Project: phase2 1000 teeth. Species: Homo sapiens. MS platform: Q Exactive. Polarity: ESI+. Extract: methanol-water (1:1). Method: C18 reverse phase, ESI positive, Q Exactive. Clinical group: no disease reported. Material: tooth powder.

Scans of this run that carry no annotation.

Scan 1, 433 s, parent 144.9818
above 40% of base peak: m/z 121.9660
10-40%: m/z 100.1119; 103.9554
below 10%: m/z 144.9819

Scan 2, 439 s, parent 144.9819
above 40% of base peak: m/z 121.9660
10-40%: m/z 100.1119; 103.9554
below 10%: m/z 144.9820

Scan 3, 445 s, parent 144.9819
above 40% of base peak: m/z 121.9660
10-40%: m/z 100.1119; 103.9554
below 10%: m/z 144.9820

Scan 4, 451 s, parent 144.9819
above 40% of base peak: m/z 121.9660
10-40%: m/z 100.1119; 103.9554
below 10%: m/z 144.9820

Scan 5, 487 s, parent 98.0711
above 40% of base peak: m/z 98.0712
10-40%: m/z 81.0447

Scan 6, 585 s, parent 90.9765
above 40% of base peak: m/z 88.0042; 89.0020
10-40%: m/z 84.9459; 90.9764

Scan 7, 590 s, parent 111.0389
above 40% of base peak: m/z 87.0040; 88.0041; 97.0094
below 10%: m/z 77.9988; 79.0179; 90.9476; 99.0133

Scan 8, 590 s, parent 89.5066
above 40% of base peak: m/z 87.0040
below 10%: m/z 77.9989

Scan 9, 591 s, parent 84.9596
above 40% of base peak: m/z 84.9597
10-40%: m/z 85.0396
below 10%: m/z 84.9111; 85.0476; 85.0649; 85.0760

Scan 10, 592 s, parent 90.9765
above 40% of base peak: m/z 79.0180; 88.0231
10-40%: m/z 88.0040
